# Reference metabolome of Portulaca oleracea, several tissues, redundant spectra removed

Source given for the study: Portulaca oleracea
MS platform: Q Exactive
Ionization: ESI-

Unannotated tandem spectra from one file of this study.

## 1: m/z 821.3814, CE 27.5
above 20% of base peak at m/z 59.0125, 71.0125, 631.3693, 113.0233.
5-20% at m/z 101.0232, 89.0232, 85.0282, 691.3897, 649.3798, 73.0282, 613.3592, 161.0446, 673.3803, 469.3161, 632.3718, 119.0339.
below 5% at m/z 83.0126, 143.0341, 125.0234, 95.0126, 87.0074, 692.3922.

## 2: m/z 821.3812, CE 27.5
above 20% of base peak at m/z 59.0125, 71.0125, 631.3699, 113.0233, 101.0232.
5-20% at m/z 89.0232, 85.0283, 691.3915, 649.3797, 73.0282, 613.3595, 161.0447, 673.3806, 469.3162, 143.0342, 632.3694, 119.0339, 125.0234, 83.0126, 95.0126.
below 5% at m/z 692.3922, 87.0072.

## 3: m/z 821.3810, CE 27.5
above 20% of base peak at m/z 59.0125, 71.0125, 113.0233, 631.3698, 101.0232.
5-20% at m/z 89.0231, 85.0282, 73.0282, 691.3911, 649.3802, 161.0448, 613.3582, 119.0338, 673.3790, 95.0126, 179.0555.
below 5% at m/z 632.3755, 143.0340, 125.0237, 83.0126, 87.0077, 469.3183.

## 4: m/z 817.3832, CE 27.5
above 20% of base peak at m/z 59.0125, 141.0160.
5-20% at m/z 397.1348, 277.2176, 359.2206.
below 5% at m/z 437.1275, 61.9870, 71.0125, 89.0230, 415.1501, 419.1189, 697.3442, 101.0234, 142.0196, 97.0287, 675.3621, 60.0159.

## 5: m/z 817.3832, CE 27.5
above 20% of base peak at m/z 59.0125, 141.0161.
5-20% at m/z 397.1352, 277.2166.
below 5% at m/z 359.2201, 419.1208, 61.9870, 415.1473, 437.1288, 71.0126, 89.0233, 101.0234, 697.3428, 113.0231, 302.1769, 97.0284, 675.3594.

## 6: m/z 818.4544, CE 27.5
above 20% of base peak at m/z 61.9870.

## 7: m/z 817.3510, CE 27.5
above 20% of base peak at m/z 59.0125, 71.0125, 627.3387, 113.0233, 773.4083, 101.0232.
5-20% at m/z 85.0282, 655.4057, 89.0232, 128.0344, 687.3596, 645.3495, 73.0282, 609.3273, 669.3503, 161.0448, 150.0675, 96.9589, 119.0340, 179.1069, 774.4116, 628.3423.

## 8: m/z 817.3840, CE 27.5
above 20% of base peak at m/z 59.0125, 141.0162.
5-20% at m/z 397.1352, 61.9870, 277.2162, 359.2195.
below 5% at m/z 97.0283, 437.1270, 71.0124, 419.1158, 101.0232, 96.9921, 415.1460, 69.0332, 142.0502, 139.0024, 89.0236, 95.0126, 398.1359, 675.3685, 142.0194, 59.9349.

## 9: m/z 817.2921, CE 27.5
above 20% of base peak at m/z 59.0125, 162.0313, 177.0549, 101.0232, 73.0282, 71.0125, 166.0264, 181.0498, 113.0234.
5-20% at m/z 83.0126, 577.2083, 417.1554, 161.0448, 145.0286, 89.0231, 151.0027, 177.0196, 161.0241, 85.0281, 149.0443, 119.0339, 151.0392.

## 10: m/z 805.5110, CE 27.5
above 20% of base peak at m/z 291.1965.
5-20% at m/z 292.2000, 111.0804, 277.2170.
below 5% at m/z 195.1384, 80.9639, 247.2064, 59.0125, 167.1068, 177.1274, 179.1065, 273.1856, 225.0069, 253.0921.

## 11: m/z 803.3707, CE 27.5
above 20% of base peak at m/z 59.0125, 101.0232.
5-20% at m/z 73.0282, 71.0125, 113.0233, 161.0445, 89.0232, 83.0126.
below 5% at m/z 149.0446, 143.0341, 119.0338, 85.0282, 131.0339, 221.0659, 95.0127, 60.0158, 121.0287, 179.0556.

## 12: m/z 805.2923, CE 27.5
above 20% of base peak at m/z 59.0125, 89.0232, 71.0125, 177.0185, 119.0339, 101.0232, 181.0498, 166.0262, 192.0420, 113.0233, 207.0658.
5-20% at m/z 607.2185, 179.0552, 151.0027, 417.1544, 85.0283, 96.9589, 149.0235, 143.0340, 72.9918, 87.0074, 175.0393.

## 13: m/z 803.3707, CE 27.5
above 20% of base peak at m/z 59.0125.
5-20% at m/z 71.0125, 315.1811, 771.2877, 101.0232.
below 5% at m/z 85.0282, 161.0446, 113.0234, 357.1919, 73.0281, 89.0231, 772.2910, 134.0603, 285.1235, 99.0075, 213.1029, 60.0159.

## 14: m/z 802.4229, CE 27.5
above 20% of base peak at m/z 61.9870.

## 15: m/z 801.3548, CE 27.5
above 20% of base peak at m/z 59.0125, 611.3433, 71.0125, 113.0233.
5-20% at m/z 629.3536, 85.0281, 593.3328, 101.0232, 89.0231, 671.3654, 161.0446, 612.3484, 73.0283, 125.0235, 653.3541.
below 5% at m/z 119.0340, 143.0336, 124.0152, 95.0125, 630.3539, 594.3369, 61.9869.

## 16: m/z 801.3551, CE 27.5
above 20% of base peak at m/z 59.0125, 611.3432, 71.0125.
5-20% at m/z 113.0233, 629.3538, 85.0282, 593.3331, 671.3645, 101.0232, 612.3475, 89.0232, 125.0235, 757.4138, 653.3539, 73.0281.
below 5% at m/z 143.0340, 124.0155, 83.0125, 95.0127, 161.0446, 119.0338, 128.0343.

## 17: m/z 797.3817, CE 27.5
above 20% of base peak at m/z 59.0125, 607.3698, 71.0125, 589.3588, 667.3915.
5-20% at m/z 113.0234, 101.0233, 625.3817, 649.3811, 85.0282, 125.0233, 73.0283, 608.3741, 651.3919, 61.9870, 89.0229, 83.0125.
below 5% at m/z 96.9588, 87.0076, 99.0075, 463.3252, 95.0126.

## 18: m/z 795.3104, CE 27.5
above 20% of base peak at m/z 116.9274.
5-20% at m/z 99.9246, 117.9276, 117.0182.
below 5% at m/z 73.0282, 116.9712.

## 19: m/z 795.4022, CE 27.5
above 20% of base peak at m/z 59.0125, 649.3799, 71.0125, 709.4012, 631.3696, 113.0233, 101.0232, 85.0282, 691.3914.
5-20% at m/z 89.0231, 667.3912, 73.0282, 125.0234, 650.3840, 487.3272, 83.0125, 87.0075, 161.0448, 95.0128, 751.4224, 119.0342, 632.3719.

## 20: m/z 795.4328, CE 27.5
above 20% of base peak at m/z 116.9274.
5-20% at m/z 99.9245, 117.9275, 117.0181.
below 5% at m/z 73.0282, 74.0234.

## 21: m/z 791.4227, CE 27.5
above 20% of base peak at m/z 277.2172, 251.1286, 125.0962, 747.4321, 225.1490, 81.0333.
5-20% at m/z 233.1181, 278.2213, 78.9579, 469.2112, 59.0125, 748.4371.
below 5% at m/z 71.0127, 487.2186, 235.0813, 97.0647, 207.1384, 61.9869, 69.0332, 253.0937, 83.0125, 123.0802.

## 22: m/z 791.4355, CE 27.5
above 20% of base peak at m/z 78.9579, 277.2170, 209.1178, 61.9869, 630.2529, 227.1285.
5-20% at m/z 388.4684, 776.5916, 57.0166, 226.0849, 219.8907, 203.1778, 69.9196, 104.8813, 298.0865.

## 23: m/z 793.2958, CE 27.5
above 20% of base peak at m/z 116.9275.
5-20% at m/z 99.9246, 117.0182.
below 5% at m/z 117.9275, 73.0282, 116.9710.

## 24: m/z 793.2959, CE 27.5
above 20% of base peak at m/z 116.9274.
5-20% at m/z 99.9246, 117.0181.
below 5% at m/z 117.9275, 73.0282, 116.9709.

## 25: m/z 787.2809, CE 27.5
above 20% of base peak at m/z 59.0125, 162.0313, 177.0548, 101.0232, 71.0125, 73.0282, 181.0498, 116.9274, 113.0232.
5-20% at m/z 83.0126, 499.1455, 161.0444, 166.0263, 136.0156, 387.1444, 151.0390, 175.0390, 89.0232, 547.1971, 287.0925, 161.0241, 145.0287.

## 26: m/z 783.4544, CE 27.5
above 20% of base peak at m/z 277.2173, 209.1178, 80.9639.
5-20% at m/z 225.0074, 59.0125, 61.9870, 94.9797, 164.9855, 278.2219, 253.0939, 71.0125, 227.1287, 79.9562, 235.0813.
below 5% at m/z 78.9577, 85.0280, 70.0027, 101.0231, 148.9904, 152.9852, 210.1201, 134.9744.

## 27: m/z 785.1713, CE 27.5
above 20% of base peak at m/z 121.0284, 209.0448.
5-20% at m/z 401.0878.
below 5% at m/z 210.0483, 313.0717, 122.0318, 165.0184, 191.0343, 108.9008, 225.0557, 181.0649, 61.9869, 785.1699, 357.0627, 402.0881.

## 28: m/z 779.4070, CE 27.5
above 20% of base peak at m/z 59.0125, 633.3849, 71.0125, 113.0233.
5-20% at m/z 693.4063, 101.0232, 615.3745, 89.0232, 675.3957, 85.0282, 73.0282, 651.3954, 161.0446, 471.3335, 634.3890, 125.0233.
below 5% at m/z 95.0127, 119.0338, 694.4070, 83.0125, 143.0340, 735.4174.

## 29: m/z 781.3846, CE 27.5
above 20% of base peak at m/z 105.0182.
5-20% at m/z 72.9918.
below 5% at m/z 75.0075, 59.0125, 103.0026, 103.0387, 104.0344, 106.0216, 87.0075.

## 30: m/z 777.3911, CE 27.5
above 20% of base peak at m/z 59.0125, 71.0125, 113.0233, 631.3699.
5-20% at m/z 101.0232, 691.3913, 85.0282, 89.0232, 73.0282, 649.3788, 613.3597, 161.0446, 673.3804, 469.3159, 632.3731, 119.0339.
below 5% at m/z 143.0342, 125.0235, 83.0126, 95.0126, 692.3963, 87.0078.
